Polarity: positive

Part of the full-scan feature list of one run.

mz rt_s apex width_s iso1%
216.086 408 2.1e3 3 -
534.389 408 2.0e3 31 -
560.388 409 4.2e3 2 -
226.157 409 2.5e3 3 -
436.293 409 2.4e3 7 -
261.130 409 4.1e3 10 -
502.370 409 3.8e3 8 31
117.959 409 3.8e3 127 -
507.329 409 3.4e3 8 28
357.138 409 2.7e3 25 -
236.070 409 2.4e3 16 -
331.221 409 2.3e3 6 -
384.305 409 2.2e3 5 -
419.276 409 5.0e3 7 -
463.305 409 4.1e3 4 -
752.519 409 3.1e3 16 -
360.362 410 6.8e3 3 26
458.345 410 2.8e3 6 26
256.954 410 2.7e3 10 -
516.363 410 4.2e3 4 -
375.250 410 5.8e3 7 26
430.386 410 4.3e3 3 27
246.129 410 3.1e3 3 -
266.935 410 2.7e3 6 -
722.513 410 4.3e3 3 42
174.955 410 2.5e3 121 -
317.204 411 3.0e3 4 -
704.577 411 2.7e3 26 -
236.073 411 2.3e3 3 -
115.963 411 8.4e3 153 -
261.133 411 5.1e3 2 -
788.619 411 2.5e3 11 -
272.936 411 3.9e3 3 -
548.413 412 2.3e3 3 -
518.262 412 2.0e3 4 -
230.141 412 2.1e3 9 -
260.638 412 4.6e3 4 -
273.917 412 3.1e3 19 -
703.578 413 6.5e3 2 -
504.305 413 5.7e3 4 -
218.151 413 3.5e3 5 -
400.302 413 2.8e3 6 -
369.125 413 2.7e3 4 -
477.224 413 2.6e3 3 -
629.547 413 2.3e3 15 44
483.323 413 5.4e3 3 -
454.388 413 4.0e3 3 34
101.953 413 2.1e3 4 -
197.916 414 3.5e3 57 -
238.943 414 3.1e3 7 -
104.106 414 7.5e3 4 -
281.662 414 5.8e3 4 -
546.352 414 4.1e3 3 -
428.335 415 4.2e3 3 31
383.199 415 3.4e3 3 -
782.566 415 2.1e3 4 -
312.362 415 5.2e3 3 22
515.352 415 2.7e3 5 -
419.276 415 2.2e3 6 -
216.086 415 2.2e3 4 -
69.994 415 5.0e3 81 -
400.380 415 4.2e3 3 28
354.283 415 3.6e3 32 -
91.008 415 2.7e3 31 -
215.927 415 2.5e3 3 -
357.135 415 2.4e3 4 39
629.551 415 2.4e3 3 -
433.257 416 2.5e3 5 -
399.769 416 3.3e3 57 -
752.518 416 3.0e3 6 -
273.917 416 3.0e3 13 -
478.326 417 2.6e3 18 -
243.919 417 2.3e3 5 -
225.911 417 1.0e4 59 14
810.594 417 2.6e3 24 -
225.911 418 1.0e4 59 -
580.360 418 3.0e3 35 -
266.939 418 2.7e3 4 -
491.243 418 2.5e3 10 -
350.269 418 2.3e3 7 -
384.312 418 2.3e3 8 -
465.241 418 2.0e3 4 -
605.548 418 7.1e3 24 -
309.202 418 6.3e3 4 -
297.238 418 3.3e3 6 -
516.387 418 3.0e3 8 -
605.552 418 6.7e3 3 -
560.405 418 2.6e3 8 -
628.532 419 3.1e3 3 -
788.613 419 2.9e3 7 -
317.208 419 2.5e3 10 -
256.954 419 2.4e3 3 -
272.936 419 3.2e3 3 -
400.302 419 2.8e3 4 29
162.103 419 2.3e3 41 -
169.047 419 2.0e3 9 -
709.496 420 3.5e3 4 -
425.426 420 6.1e3 3 -
548.403 420 2.9e3 8 -
384.307 420 2.5e3 5 -
604.434 420 2.3e3 4 -
460.269 420 2.2e3 21 -
111.019 420 2.0e3 4 -
403.234 420 3.7e3 4 -
329.158 420 3.0e3 4 -
626.396 420 2.3e3 14 -
255.944 421 6.8e3 12 -
100.112 421 5.8e3 2 -
77.038 421 5.1e3 1 -
132.053 421 3.3e3 7 -
204.888 421 2.7e3 2 -
495.238 421 2.7e3 3 -
448.290 421 6.9e3 4 -
310.309 421 6.5e3 4 -
560.415 421 2.4e3 4 56
580.366 421 2.4e3 3 -
269.643 421 8.5e3 4 -
566.278 421 7.9e3 3 34
501.299 421 5.6e3 4 49
588.256 421 3.8e3 4 -
302.617 421 3.0e3 4 -
370.363 421 2.8e3 3 -
506.228 421 2.6e3 6 -
589.175 421 2.5e3 6 -
290.138 421 2.3e3 2 -
459.215 421 2.1e3 10 -
518.254 422 7.6e3 5 -
538.244 422 7.1e3 4 36
500.241 422 4.2e3 5 -
273.163 422 4.0e3 5 -
583.265 422 3.2e3 4 -
236.999 422 2.1e3 2 -
461.266 422 6.0e3 2 -
218.151 422 2.8e3 1 -
539.244 422 2.2e3 4 -
605.247 422 2.0e3 3 56
250.624 422 2.0e3 3 -
522.317 422 6.7e3 3 58
468.438 422 5.3e3 3 -
566.453 422 2.4e3 12 -
559.382 422 2.1e3 14 -
562.326 422 6.1e3 3 38
487.282 422 5.9e3 4 -
282.673 422 4.6e3 4 48
631.324 422 3.4e3 3 34
780.545 422 2.6e3 7 -
303.193 422 2.3e3 4 -
580.355 422 2.0e3 3 -
468.443 423 6.0e3 2 31
323.639 423 5.0e3 4 32
543.345 423 3.3e3 3 -
315.648 423 2.4e3 4 -
290.669 423 9.6e3 4 31
506.356 423 5.9e3 4 32
592.345 423 2.9e3 4 47
332.628 423 2.5e3 4 -
294.187 423 2.1e3 3 48
472.360 423 4.4e3 13 -
735.416 423 2.5e3 3 -
167.548 423 2.2e3 12 -
283.179 424 2.1e3 3 -
606.554 424 3.1e3 18 -
422.274 425 4.8e3 40 -
538.348 425 3.3e3 1 -
266.935 425 2.4e3 5 -
465.239 425 3.1e3 8 -
582.363 425 2.8e3 3 -
272.936 425 2.6e3 6 -
282.907 425 2.4e3 2 -
580.361 425 2.0e3 15 -
383.276 425 3.1e3 4 -
622.438 425 2.2e3 14 -
752.539 426 3.5e3 2 -
124.961 426 3.3e3 16 -
475.278 426 3.2e3 14 -
734.567 426 2.5e3 26 -
724.529 426 4.5e3 4 -
438.296 426 3.4e3 14 -
385.289 426 3.2e3 4 32
713.440 426 2.7e3 20 38
272.933 426 2.6e3 4 -
560.415 426 2.5e3 6 -
429.326 426 2.2e3 3 -
236.999 426 2.0e3 2 -
472.366 426 4.5e3 2 -
150.104 426 2.6e3 4 -
297.238 427 4.1e3 5 -
82.016 427 3.0e3 14 -
383.203 427 3.0e3 2 -
236.070 427 2.4e3 7 -
138.980 427 2.4e3 42 -
159.029 427 2.0e3 33 -
371.765 427 2.2e3 10 -
243.919 427 2.0e3 5 -
229.142 427 5.7e3 3 -
516.388 427 3.3e3 2 -
238.943 427 2.9e3 8 -
126.989 427 2.8e3 14 -
560.407 427 2.7e3 6 -
243.922 427 2.2e3 3 -
530.326 427 2.1e3 3 -
229.139 428 5.6e3 15 -
216.086 428 2.3e3 9 -
129.979 428 2.1e3 19 -
538.342 428 3.7e3 6 -
383.279 428 3.2e3 2 -
629.547 428 2.9e3 13 -
559.236 428 2.0e3 7 -
752.537 428 3.7e3 4 -
384.309 428 2.1e3 5 -
550.387 429 7.2e3 4 28
752.520 429 3.8e3 3 -
709.496 429 3.5e3 9 -
209.933 429 2.1e3 62 -
317.208 429 2.4e3 17 -
339.285 429 2.1e3 5 -
706.524 430 5.3e3 3 38
218.151 430 3.2e3 6 -
272.936 430 2.6e3 2 -
282.903 430 2.3e3 4 -
372.272 430 2.1e3 42 -
577.519 430 3.7e3 26 -
530.343 430 2.0e3 3 41
507.272 430 6.3e3 3 -
412.777 430 2.1e3 42 -
523.248 430 2.0e3 6 -
238.943 431 2.6e3 3 -
128.018 431 4.7e3 19 -
705.588 431 2.9e3 12 -
303.231 432 6.0e3 3 20
388.393 432 5.9e3 3 29
341.177 432 3.1e3 2 -
230.141 433 2.1e3 4 -
253.655 433 3.1e3 3 -
448.308 433 2.6e3 4 -
783.561 433 2.5e3 4 -
149.930 433 2.2e3 29 -
294.315 433 9.9e3 4 20
461.233 433 9.3e3 4 25
510.293 433 9.1e3 4 -
253.147 433 5.7e3 3 -
522.248 433 5.6e3 4 -
229.142 433 5.3e3 2 -
445.266 433 4.6e3 3 23
780.545 433 3.8e3 8 37
550.283 433 3.7e3 4 45
808.577 433 3.2e3 5 47
516.388 433 3.0e3 5 -
463.258 433 2.9e3 11 -
502.259 433 2.7e3 3 -
572.263 433 2.5e3 4 -
726.558 433 2.5e3 9 -
567.275 433 2.4e3 3 -
524.248 433 2.4e3 5 -
484.247 434 3.7e3 5 -
312.323 434 3.1e3 4 -
534.304 434 2.8e3 3 -
284.913 434 2.4e3 1 -
485.303 434 2.0e3 3 61
456.404 434 3.1e3 3 -
280.095 434 2.7e3 3 -
567.266 434 2.3e3 3 -
218.151 434 3.4e3 4 -
564.261 434 3.1e3 8 36
339.286 434 2.2e3 4 -
510.394 435 4.3e3 4 -
282.635 435 3.6e3 8 -
784.581 435 4.7e3 17 -
450.289 435 4.5e3 5 -
216.086 435 2.2e3 2 -
371.770 435 2.2e3 3 -
788.608 435 4.2e3 3 -
501.087 435 3.9e3 3 46
374.300 435 2.7e3 6 -
245.099 435 2.3e3 4 -
509.301 435 2.1e3 11 -
601.514 435 2.1e3 14 -
247.163 435 2.1e3 3 -
548.295 436 7.2e3 11 -
445.117 436 4.7e3 3 42
731.610 436 3.2e3 3 -
92.504 436 2.0e3 55 -
445.122 436 4.3e3 3 -
166.102 436 3.3e3 3 -
177.116 436 2.1e3 6 -
709.488 437 4.4e3 28 -
604.541 437 2.6e3 4 -
82.015 437 2.3e3 8 -
549.296 437 2.1e3 11 -
359.243 437 3.5e3 3 -
383.202 437 3.4e3 4 -
515.357 437 2.7e3 21 -
435.284 437 2.6e3 3 -
505.222 438 3.2e3 6 -
266.939 438 2.3e3 4 -
340.392 438 7.0e3 4 -
492.346 439 1.1e4 4 -
138.100 439 2.9e3 3 -
909.539 439 2.7e3 11 52
514.322 439 2.0e3 5 -
478.328 439 2.8e3 15 -
189.112 439 2.7e3 52 -
604.430 439 2.5e3 15 -
526.428 439 2.2e3 7 31
450.304 439 5.4e3 2 -
280.098 439 3.0e3 4 -
604.535 439 2.7e3 39 -
746.598 439 2.0e3 25 -
124.961 440 2.6e3 13 -
515.350 440 2.6e3 3 -
435.290 440 2.4e3 8 -
273.917 440 2.3e3 5 -
343.785 440 2.2e3 13 -
377.264 440 2.0e3 3 -
385.282 440 2.1e3 9 -
575.501 440 2.8e3 37 -
337.272 440 2.2e3 28 -
482.408 440 2.0e3 6 -
229.139 441 5.9e3 4 -
548.406 441 4.1e3 26 -
339.288 441 2.5e3 14 -
443.252 441 1.0e4 60 -
709.486 441 3.9e3 2 -
365.135 441 2.6e3 37 -
473.364 441 2.0e3 13 -
812.606 441 2.2e3 4 -
505.228 442 2.3e3 3 -
371.764 442 2.1e3 21 -
787.601 442 4.4e3 21 -
311.255 442 4.1e3 6 28
515.360 442 2.7e3 3 -
384.305 442 2.5e3 7 -
785.591 442 2.4e3 11 -
220.023 442 2.3e3 3 -
566.454 443 4.6e3 37 37
166.106 443 4.1e3 25 -
280.095 443 3.2e3 3 -
508.301 443 2.6e3 3 -
339.295 443 2.1e3 3 -
229.142 443 6.5e3 8 -
577.518 443 4.2e3 16 -
236.070 444 2.7e3 14 -
648.466 444 2.1e3 7 -
592.469 444 7.1e3 19 -
383.206 444 4.0e3 3 -
355.287 444 3.3e3 7 -
471.335 444 3.2e3 4 -
461.287 444 3.4e3 4 -
145.953 444 3.2e3 24 -
478.328 444 2.6e3 20 -
243.883 444 2.5e3 3 -
730.527 444 2.5e3 4 -
751.387 444 2.4e3 3 -
176.952 444 2.1e3 97 -
515.353 444 2.7e3 3 -
230.138 444 2.5e3 3 -
730.517 444 2.3e3 4 -
601.512 444 2.1e3 7 -
492.346 445 5.7e3 4 -
337.103 445 5.6e3 53 -
343.788 445 2.8e3 6 -
355.283 445 3.3e3 10 -
305.157 446 3.3e3 28 -
788.613 446 6.5e3 5 -
762.600 446 2.2e3 5 -
149.931 447 2.7e3 10 -
158.154 447 2.3e3 27 -
216.086 447 2.3e3 5 -
201.975 447 3.5e3 121 -
248.059 447 2.0e3 4 -
385.166 447 7.7e3 3 28
261.130 447 7.2e3 21 -
753.566 447 3.2e3 12 -
435.181 447 2.7e3 2 -
466.326 447 2.2e3 8 -
417.263 447 2.2e3 2 -
373.210 448 7.0e3 3 23
229.139 448 6.8e3 6 -
311.241 448 6.1e3 3 -
460.269 448 3.4e3 23 -
465.232 448 3.7e3 6 -
247.167 448 2.9e3 4 -
783.573 448 2.9e3 4 -
412.304 448 2.1e3 3 -
508.303 448 2.0e3 6 -
705.580 448 5.1e3 4 -
190.107 448 2.5e3 25 -
534.394 448 2.3e3 14 -
317.205 448 2.2e3 7 -
354.284 449 4.9e3 25 -
384.309 449 3.1e3 6 -
189.115 449 2.9e3 7 -
679.414 449 3.3e3 3 43
593.469 449 2.3e3 9 -
378.300 449 7.7e3 3 25
220.023 449 2.8e3 4 -
243.883 449 2.7e3 20 -
559.389 449 2.1e3 3 -
177.111 449 2.1e3 12 -
606.551 450 3.6e3 4 -
